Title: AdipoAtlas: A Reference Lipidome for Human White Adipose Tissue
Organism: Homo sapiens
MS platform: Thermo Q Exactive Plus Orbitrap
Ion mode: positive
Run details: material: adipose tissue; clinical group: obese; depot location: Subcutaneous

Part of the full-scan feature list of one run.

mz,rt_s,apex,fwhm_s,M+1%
165.051,688,2.2e6,13,14
211.012,688,2.2e6,3,-
158.013,688,1.3e6,4,-
199.999,688,1.1e6,3,-
512.986,688,8.2e5,4,80
158.973,688,8.1e5,4,-
716.435,688,7.9e5,5,79
180.978,688,6.1e5,4,-
193.986,688,5.9e5,4,-
483.635,688,4.9e5,3,72
161.082,691,1.7e6,4,-
165.077,691,1.6e6,6,-
179.093,691,1.3e6,6,-
175.098,691,7.0e5,6,-
202.109,691,5.8e5,6,-
760.461,692,7.1e5,3,76
782.474,692,5.3e5,8,-
527.661,694,7.2e5,7,64
738.448,694,5.2e5,2,66
304.212,694,4.9e5,6,16
175.985,696,9.3e5,7,-
157.975,698,2.7e6,3,-
158.154,698,5.2e5,9,-
386.238,698,5.1e5,3,38
165.077,700,1.8e6,3,-
152.082,700,1.1e6,3,-
155.129,701,5.4e5,4,-
208.119,701,5.3e5,6,-
151.098,703,3.4e6,7,-
173.082,703,5.2e5,5,-
152.082,704,1.6e6,6,-
223.063,704,8.7e5,3,9
159.066,704,4.9e5,4,-
181.028,705,3.4e6,2,-
165.051,705,1.3e6,2,-
183.124,705,5.4e5,2,-
214.084,706,6.5e5,10,-
181.028,707,3.7e6,2,-
157.975,707,2.0e6,2,-
211.012,707,1.8e6,2,-
199.999,707,1.1e6,2,-
165.051,707,1.1e6,2,-
199.039,707,8.4e5,2,-
162.112,707,7.9e5,2,-
235.012,707,5.2e5,2,-
158.972,707,4.9e5,2,-
165.113,707,3.9e6,2,9
192.124,707,2.8e6,2,-
178.109,707,2.7e6,2,8
167.129,707,2.2e6,2,-
169.108,707,2.0e6,2,-
204.124,707,1.6e6,2,-
194.140,707,1.5e6,2,-
179.129,707,1.4e6,2,-
158.092,707,1.4e6,2,-
206.140,707,1.3e6,2,-
180.124,707,1.3e6,2,-
217.120,707,1.2e6,2,-
155.129,707,1.2e6,2,-
164.093,707,1.0e6,3,-
152.118,707,1.0e6,2,-
219.135,707,9.0e5,2,-
208.119,707,8.7e5,2,-
191.129,707,8.4e5,2,-
155.093,707,8.4e5,2,-
183.124,707,8.4e5,2,-
231.135,707,8.2e5,2,-
233.151,707,7.4e5,2,-
194.104,707,7.1e5,2,-
168.113,707,6.7e5,2,-
218.140,707,6.7e5,2,-
195.124,707,6.6e5,2,-
156.113,707,6.6e5,2,-
220.119,707,6.5e5,3,-
169.145,707,6.0e5,2,-
205.120,707,5.7e5,2,-
208.156,707,5.7e5,2,-
222.135,707,5.6e5,2,-
181.145,707,5.5e5,2,-
196.156,707,5.3e5,2,-
214.108,707,5.2e5,5,-
220.156,707,5.2e5,2,-
221.151,707,5.2e5,2,-
187.098,707,5.1e5,7,-
193.145,707,5.1e5,2,-
154.134,707,5.1e5,2,-
203.104,707,5.0e5,2,-
245.151,707,4.8e5,2,-
175.098,708,2.4e6,9,-
160.074,708,9.2e5,5,-
173.082,708,9.1e5,4,-
159.066,708,7.4e5,3,-
162.090,708,5.0e5,3,15
202.109,709,1.9e6,10,-
173.082,709,8.3e5,2,-
170.027,709,5.3e5,30,-
165.077,710,3.6e6,9,-
214.084,710,8.0e5,11,-
214.095,710,5.0e5,10,-
167.093,711,3.0e6,4,-
156.077,711,1.1e6,15,-
166.134,711,7.1e5,2,-
196.119,711,6.0e5,3,-
214.108,711,6.7e5,5,-
162.090,711,6.1e5,3,-
200.997,712,3.7e6,2,-
181.028,712,3.2e6,2,-
157.975,712,3.1e6,2,-
164.921,712,2.1e6,3,-
211.012,712,1.7e6,4,-
199.999,712,1.5e6,2,-
186.995,712,1.4e6,3,-
162.112,712,1.3e6,2,-
180.894,712,1.2e6,10,-
159.970,712,1.2e6,2,-
158.012,712,1.1e6,4,-
202.975,712,9.6e5,9,-
165.051,712,8.8e5,2,-
183.061,712,6.2e5,2,14
175.985,712,5.6e5,4,-
235.012,712,5.5e5,3,-
158.972,712,5.3e5,5,-
193.986,712,5.1e5,4,-
218.949,712,5.0e5,9,-
272.033,712,4.9e5,9,-
202.994,712,4.8e5,3,-
165.077,714,3.9e6,8,-
160.074,715,1.1e6,7,-
178.109,716,2.7e6,3,-
167.093,716,2.7e6,6,-
152.082,716,2.2e6,10,-
214.108,716,6.3e5,5,-
210.135,716,5.0e5,3,-
181.028,717,2.3e6,2,-
157.975,717,2.2e6,2,-
162.112,717,1.3e6,2,-
199.999,717,9.3e5,2,-
159.970,717,8.9e5,2,-
158.013,717,7.8e5,2,-
185.103,717,6.1e5,5,-
171.169,717,4.9e5,2,-
197.001,718,5.5e5,4,-
193.145,719,7.0e5,2,-
199.039,719,5.9e5,2,-
247.167,719,5.4e5,2,-
160.074,720,8.0e5,5,-
167.129,721,3.9e6,4,8
190.109,721,3.8e6,64,10
177.113,721,3.4e6,35,-
167.093,721,3.1e6,37,-
204.124,721,2.7e6,4,11
176.093,721,2.5e6,24,-
179.129,721,2.4e6,4,10
194.140,721,2.2e6,4,12
206.140,721,2.2e6,4,13
181.108,721,2.1e6,10,-
152.118,721,2.0e6,5,12
155.129,721,1.9e6,4,-
180.124,721,1.9e6,4,11
231.135,721,1.8e6,4,11
166.097,721,1.5e6,195,-
191.129,721,1.5e6,4,8
164.093,721,1.5e6,10,-
183.124,721,1.4e6,4,-
166.109,721,1.4e6,10,-
206.104,721,1.3e6,4,10
208.119,721,1.3e6,4,-
193.108,721,1.2e6,67,-
218.140,721,1.2e6,5,14
155.093,721,1.2e6,4,-
183.088,721,1.2e6,10,-
233.151,721,1.2e6,4,-
181.145,721,1.2e6,4,-
219.135,721,1.2e6,5,14
168.113,721,1.1e6,4,-
220.119,721,1.1e6,4,-
169.145,721,1.0e6,3,-
156.113,721,1.0e6,5,-
208.156,721,1.0e6,3,-
195.124,721,9.8e5,4,-
243.135,721,9.7e5,9,-
220.156,721,9.2e5,3,-
245.151,721,9.2e5,4,-
222.135,721,8.7e5,3,-
205.120,721,8.1e5,4,-
193.145,721,8.1e5,3,-
210.135,721,7.9e5,3,-
197.103,721,7.7e5,4,-
170.092,721,7.5e5,15,-
223.119,721,7.3e5,3,-
154.134,721,7.3e5,3,-
185.103,721,7.0e5,3,-
247.167,721,6.6e5,4,-
196.156,721,6.5e5,3,-
258.146,721,6.5e5,3,-
247.130,721,6.4e5,3,-
196.119,721,6.4e5,2,-
203.129,721,6.3e5,4,-
221.151,721,6.3e5,5,-
272.162,721,6.2e5,4,-
207.124,721,6.2e5,5,-
180.113,721,6.1e5,5,-
166.134,721,6.0e5,4,-
224.114,721,5.8e5,4,-
205.108,721,5.8e5,5,-
211.119,721,5.7e5,3,-
209.103,721,5.6e5,4,-
152.093,721,5.5e5,4,-
270.146,721,5.3e5,4,-
233.114,721,5.2e5,3,-
199.119,721,5.2e5,4,-
205.145,721,5.2e5,3,-
249.146,721,5.1e5,3,-
172.108,721,5.0e5,2,-
256.130,721,4.9e5,5,-
257.151,721,4.9e5,8,-
197.140,721,4.8e5,4,-
164.921,724,1.4e6,2,-
214.084,725,5.9e5,12,-
160.074,726,1.3e6,5,-
162.090,726,7.4e5,15,-
214.095,726,6.7e5,22,-
160.074,729,1.2e6,3,-
160.023,730,6.9e5,13,-
200.997,730,1.8e6,3,-
162.112,730,7.4e5,3,-
199.999,730,5.7e5,4,-
159.970,730,5.1e5,4,-
214.084,732,6.9e5,9,-
158.092,732,3.6e6,3,9
155.129,732,2.2e6,2,-
194.104,732,1.4e6,2,-
155.974,732,1.4e6,3,-
171.124,732,1.1e6,2,-
197.001,732,1.1e6,3,-
184.108,732,1.0e6,3,-
208.156,732,9.5e5,2,-
169.145,732,9.5e5,2,-
154.117,732,8.5e5,2,-
218.104,732,8.4e5,181,-
224.114,732,6.8e5,2,-
272.162,732,5.5e5,2,-
157.108,732,5.1e5,3,-
160.074,734,1.5e6,7,-
214.095,735,7.2e5,7,-
160.074,738,1.4e6,3,-
164.920,739,9.2e5,7,-
202.975,739,6.1e5,13,-
250.051,740,8.9e5,4,-
214.095,740,7.9e5,9,-
160.074,742,1.5e6,5,-
200.997,743,1.7e6,11,-
214.084,743,7.6e5,11,-
214.095,744,7.5e5,12,-
214.084,746,7.7e5,10,-
199.001,749,3.7e6,5,-
160.074,750,1.5e6,3,-
162.090,750,9.7e5,21,-
223.064,750,1.3e6,35,8
152.082,751,2.9e6,38,-
177.077,751,2.2e6,176,10
159.067,751,1.7e6,143,-
191.093,751,1.2e6,121,10
163.061,751,1.2e6,120,-
214.108,751,1.0e6,48,-
186.077,751,7.2e5,105,-
177.113,752,2.8e6,8,-
176.093,752,1.8e6,46,-
202.975,753,6.9e5,7,-
164.921,753,6.7e5,7,-
180.894,753,5.6e5,6,-
214.095,755,8.5e5,10,-
167.093,757,2.2e6,3,-
181.028,759,1.1e6,4,-
162.112,759,5.7e5,6,-
157.975,760,1.6e6,2,-
199.999,760,6.7e5,3,-
159.970,760,5.4e5,2,-
160.023,761,7.6e5,155,-
162.112,762,5.8e5,7,-
199.001,764,3.6e6,4,-
152.082,764,2.6e6,18,-
170.027,765,8.2e5,158,-
214.095,765,7.5e5,9,-
186.995,765,5.0e5,5,-
250.051,765,4.8e5,6,-
160.074,766,1.7e6,12,-
162.090,766,9.5e5,16,17
214.085,766,8.5e5,16,-
214.084,772,7.8e5,8,-
214.095,773,6.7e5,12,-
200.997,773,1.7e6,5,-
202.975,774,6.5e5,5,-
160.074,774,2.0e6,11,-
162.090,774,9.9e5,8,-
164.920,775,5.9e5,5,-
157.975,776,1.1e6,4,-
199.001,779,3.5e6,3,-
200.997,779,1.3e6,3,9
181.028,779,7.6e5,5,-
202.975,779,5.4e5,6,-
164.921,781,4.8e5,6,-
199.001,784,3.1e6,4,-
160.074,785,1.5e6,6,-
214.085,785,8.7e5,4,-
214.084,785,6.7e5,12,-
214.095,785,7.5e5,13,-
181.028,788,6.7e5,5,-
202.975,789,7.9e5,4,-
164.921,789,7.3e5,4,-
180.894,789,4.9e5,4,-
188.093,791,2.2e6,120,-
174.077,791,8.2e5,176,-
227.104,791,6.2e5,99,-
173.082,792,2.3e6,175,-
160.074,792,1.8e6,3,-
162.090,792,1.0e6,29,-
214.108,792,9.6e5,46,-
174.090,792,5.6e5,57,-
160.074,794,1.7e6,3,-
160.074,796,1.4e6,3,-
181.028,797,7.7e5,10,-
214.085,798,7.5e5,9,-
202.975,800,6.2e5,9,-
199.001,800,3.4e6,13,-
164.921,800,6.1e5,8,-
160.074,802,1.6e6,3,-
214.085,804,7.2e5,11,-
199.999,804,5.3e5,13,-
200.997,804,1.4e6,14,-
214.095,805,5.9e5,7,-
160.074,806,1.4e6,7,-
169.108,806,3.7e6,2,-
208.119,806,1.2e6,2,-
194.104,806,1.2e6,2,-
155.093,806,1.1e6,2,-
183.124,806,1.1e6,2,-
194.140,806,9.2e5,3,-
155.129,806,9.2e5,2,-
170.092,806,6.9e5,4,-
185.103,806,6.6e5,2,-
171.124,806,6.6e5,2,-
233.114,806,6.5e5,2,-
215.104,806,6.2e5,30,-
203.104,806,5.9e5,5,-
162.077,806,5.7e5,186,-
196.119,806,5.5e5,2,-
210.135,806,5.4e5,3,-
224.114,806,5.4e5,2,-
205.120,806,5.2e5,3,-
222.135,806,5.1e5,2,-
214.085,807,7.0e5,10,-
200.997,809,1.9e6,4,-
181.028,809,9.1e5,4,-
199.999,809,7.0e5,4,-
211.012,809,4.8e5,8,-
202.975,811,5.3e5,5,-
157.975,812,1.3e6,7,-
164.921,812,4.9e5,5,-
162.103,813,1.4e6,101,-
208.156,813,6.5e5,5,-
193.145,813,6.0e5,6,-
230.140,813,5.9e5,6,-
162.090,814,1.0e6,8,14
201.113,814,1.0e6,91,10
171.067,814,7.0e5,54,-
186.103,814,5.9e5,11,-
160.074,814,1.5e6,5,-
214.084,814,7.5e5,11,-
214.095,815,7.5e5,11,-
174.090,815,5.3e5,66,-
202.975,817,7.7e5,2,-
200.997,818,1.7e6,6,6
176.093,818,2.1e6,67,-
157.975,820,1.2e6,6,-
162.090,822,1.0e6,16,-
202.109,822,2.9e6,147,-
152.082,822,2.7e6,50,-
216.124,822,1.6e6,125,-
220.156,822,7.4e5,3,-
177.113,823,3.4e6,87,-
158.092,823,3.4e6,6,8
167.093,823,3.0e6,82,-
178.109,823,2.9e6,21,-
167.129,823,2.8e6,4,-
206.140,823,2.1e6,4,8
179.129,823,1.9e6,8,-
152.118,823,1.8e6,4,-
155.129,823,1.5e6,3,-
180.124,823,1.5e6,4,-
194.140,823,1.4e6,7,-
229.120,823,1.3e6,29,12
183.124,823,1.2e6,4,-
233.151,823,1.1e6,4,-
218.140,823,1.1e6,8,-
184.108,823,1.1e6,3,-
219.135,823,9.8e5,8,15
181.145,823,9.5e5,3,-
171.124,823,8.9e5,4,-
156.113,823,8.7e5,4,-
